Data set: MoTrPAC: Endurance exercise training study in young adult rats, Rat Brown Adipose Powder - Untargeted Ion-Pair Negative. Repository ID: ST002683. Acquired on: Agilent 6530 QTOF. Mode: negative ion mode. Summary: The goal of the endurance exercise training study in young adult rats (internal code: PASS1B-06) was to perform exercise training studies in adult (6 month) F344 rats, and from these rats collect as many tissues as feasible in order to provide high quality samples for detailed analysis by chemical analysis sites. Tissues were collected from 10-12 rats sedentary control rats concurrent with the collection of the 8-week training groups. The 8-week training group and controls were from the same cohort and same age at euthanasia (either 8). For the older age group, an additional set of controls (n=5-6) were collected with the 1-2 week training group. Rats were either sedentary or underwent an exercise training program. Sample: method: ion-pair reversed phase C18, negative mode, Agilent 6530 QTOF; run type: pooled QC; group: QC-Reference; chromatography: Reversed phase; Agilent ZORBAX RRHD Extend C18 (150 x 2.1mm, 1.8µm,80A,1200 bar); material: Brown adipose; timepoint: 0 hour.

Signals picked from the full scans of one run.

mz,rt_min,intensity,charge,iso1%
316.921,9.54,2.1e3,-,-
650.814,9.54,2.1e3,-,-
588.074,9.56,7.0e3,1,28
741.809,9.56,2.0e3,-,-
115.921,9.58,1.9e3,-,-
299.006,9.59,2.6e3,-,-
225.927,9.61,5.9e3,-,-
401.899,9.61,3.6e3,-,-
336.072,9.61,3.6e3,1,24
565.837,9.61,1.9e3,-,-
749.189,9.63,3.0e3,1,44
222.952,9.63,1.8e3,-,-
571.854,9.64,3.5e3,-,-
826.787,9.64,1.9e3,-,-
580.046,9.66,3.4e3,-,-
382.100,9.66,2.2e3,-,-
750.001,9.66,2.0e3,-,-
665.025,9.68,3.7e3,-,-
242.047,9.69,2.6e3,-,-
245.023,9.71,4.4e3,1,22
160.044,9.71,3.2e3,-,-
442.017,9.71,2.3e3,-,-
486.877,9.73,3.7e3,-,-
193.171,9.73,2.4e3,1,20
402.997,9.74,7.7e3,-,-
369.277,9.76,4.7e3,1,26
487.976,9.76,2.4e3,-,-
137.039,9.78,6.3e3,1,10
222.017,9.78,2.8e3,-,-
375.226,9.78,2.2e3,-,-
298.003,9.78,2.1e3,-,-
119.036,9.78,1.8e3,-,-
59.015,9.79,7.6e3,-,-
827.046,9.79,4.3e3,1,30
357.090,9.79,3.5e3,-,-
764.050,9.79,2.8e3,-,-
620.021,9.81,3.6e3,1,18
373.876,9.81,2.1e3,-,-
840.035,9.83,6.0e3,1,32
862.019,9.83,2.9e3,1,28
96.961,9.84,7.2e3,-,-
784.064,9.86,2.4e3,-,-
424.125,9.88,5.2e3,-,-
686.099,9.88,3.6e3,1,47
573.081,9.91,1.8e3,-,-
523.990,9.93,2.3e3,-,-
572.080,9.94,7.3e3,1,25
532.982,9.94,7.2e3,-,-
853.051,9.94,6.9e3,1,24
875.033,9.94,6.2e3,1,23
448.004,9.94,5.8e3,1,16
897.016,9.94,2.9e3,1,35
702.938,9.94,2.5e3,-,-
545.973,9.94,2.3e3,1,20
441.040,9.94,2.2e3,-,-
526.966,9.94,1.8e3,-,-
188.035,10.04,2.5e3,-,-
672.177,10.04,1.9e3,1,57
674.083,10.06,1.8e3,1,37
662.157,10.08,7.4e3,1,27
684.139,10.08,1.9e3,-,-
326.193,10.09,5.2e3,-,-
916.212,10.11,3.1e3,1,56
263.028,10.13,2.9e3,-,-
493.107,10.13,2.8e3,-,-
143.991,10.16,4.2e3,-,-
124.984,10.24,5.7e3,-,-
723.872,10.24,1.8e3,1,43
217.066,10.29,1.8e3,-,-
443.252,10.36,2.7e3,1,37
764.555,10.38,2.1e3,1,59
345.135,10.39,7.6e3,-,-
303.083,10.43,3.0e3,-,-
325.065,10.43,1.9e3,-,-
551.913,10.53,2.5e3,-,-
212.003,10.54,2.9e3,-,-
143.087,10.54,1.8e3,-,-
685.043,10.56,6.9e3,1,28
512.114,10.56,6.0e3,1,19
795.259,10.56,4.3e3,1,36
530.038,10.56,4.1e3,1,41
855.000,10.56,3.4e3,1,32
527.045,10.56,3.2e3,1,36
968.189,10.56,3.1e3,1,48
1081.379,10.56,2.8e3,1,73
1053.167,10.56,2.7e3,1,47
443.065,10.56,2.4e3,-,-
877.196,10.56,2.1e3,-,-
933.959,10.56,2.0e3,-,-
798.235,10.57,7.4e3,1,47
883.212,10.57,5.5e3,1,51
770.021,10.57,4.8e3,-,-
509.140,10.57,4.7e3,1,26
594.050,10.57,4.0e3,1,33
679.028,10.57,3.5e3,1,24
509.072,10.57,3.3e3,1,26
764.007,10.57,3.3e3,1,28
848.984,10.57,2.7e3,1,42
597.091,10.57,2.0e3,-,-
939.974,10.59,2.2e3,-,-
347.148,10.62,6.3e3,1,22
650.814,10.62,4.8e3,-,-
395.881,10.62,4.4e3,-,-
480.859,10.62,4.0e3,-,-
735.792,10.62,3.7e3,-,-
868.063,10.64,2.7e3,-,-
905.747,10.64,2.5e3,-,-
310.904,10.64,2.3e3,-,-
1122.996,10.64,1.8e3,-,-
826.786,10.66,6.9e3,1,8
601.008,10.66,5.6e3,1,20
820.769,10.66,4.0e3,-,-
565.837,10.66,3.9e3,-,-
792.945,10.66,3.7e3,1,20
707.968,10.66,2.9e3,1,31
685.982,10.66,2.2e3,-,-
962.899,10.66,2.1e3,-,-
953.041,10.66,2.0e3,-,-
622.991,10.67,3.1e3,-,-
806.131,10.74,4.1e3,1,43
891.109,10.74,3.8e3,1,29
976.086,10.74,2.5e3,1,30
991.211,10.74,2.4e3,-,-
869.127,10.74,2.3e3,1,33
1061.063,10.76,2.0e3,1,52
505.988,10.82,6.6e3,1,13
527.970,10.82,2.6e3,1,27
162.982,10.84,2.1e3,-,-
612.946,10.84,2.0e3,-,-
417.119,10.86,5.7e3,1,27
480.115,10.87,3.0e3,1,37
217.003,10.94,2.5e3,-,-
358.199,11.07,2.0e3,-,-
187.007,11.19,4.9e3,-,-
459.194,11.19,4.4e3,1,20
99.926,11.19,3.8e3,-,-
161.914,11.21,5.9e3,-,-
178.977,11.21,3.3e3,-,-
128.950,11.21,3.2e3,-,-
131.944,11.22,5.8e3,-,-
241.010,11.22,4.5e3,-,-
491.199,11.22,2.1e3,-,-
379.297,11.22,1.9e3,1,32
377.192,11.22,1.8e3,-,-
446.196,11.22,1.8e3,-,-
112.986,11.24,2.0e3,-,-
162.982,11.26,1.8e3,-,-
63.993,11.27,7.2e3,-,-
126.988,11.27,4.8e3,-,-
62.988,11.27,3.7e3,-,-
395.149,11.29,6.6e3,1,37
226.995,11.29,4.7e3,-,-
125.983,11.29,2.6e3,-,-
1093.155,11.31,4.6e3,1,44
1166.696,11.31,3.4e3,-,-
133.923,11.31,2.6e3,-,-
1124.085,11.31,2.0e3,1,65
996.742,11.32,5.3e3,-,-
1115.139,11.32,3.5e3,1,52
207.012,11.32,3.2e3,-,-
1137.120,11.32,2.6e3,1,43
1159.102,11.32,2.2e3,1,58
535.086,11.32,2.0e3,1,32
911.764,11.34,6.5e3,-,-
116.928,11.34,4.9e3,-,-
1081.720,11.34,4.9e3,1,13
310.904,11.34,2.7e3,-,-
990.724,11.34,1.8e3,-,-
1038.019,11.36,2.3e3,-,-
788.088,11.37,5.8e3,1,35
895.050,11.37,3.3e3,1,38
873.066,11.37,2.6e3,-,-
360.239,11.37,2.2e3,-,-
1122.996,11.37,1.9e3,-,-
395.882,11.39,2.7e3,-,-
810.072,11.39,2.0e3,1,33
339.302,11.41,4.9e3,1,21
402.297,11.42,6.1e3,1,17
415.213,11.47,3.2e3,-,-
412.193,11.47,1.8e3,-,-
808.117,11.51,3.5e3,1,37
830.102,11.51,1.9e3,-,-
797.103,11.54,2.6e3,1,26
627.146,11.54,2.5e3,-,-
882.080,11.56,3.3e3,1,24
712.123,11.56,3.3e3,1,35
369.240,11.56,3.2e3,-,-
967.057,11.56,3.0e3,-,-
1052.034,11.56,3.0e3,-,-
1137.010,11.56,2.2e3,1,33
231.944,11.57,6.9e3,-,-
360.240,11.57,6.7e3,1,18
423.236,11.57,1.8e3,1,42
919.022,11.59,2.5e3,1,54
357.312,11.66,4.0e3,1,36
343.260,11.66,2.8e3,-,-
433.115,11.72,2.3e3,1,22
485.334,11.74,3.0e3,1,31
201.023,11.79,5.4e3,-,-
403.214,11.82,1.9e3,-,-
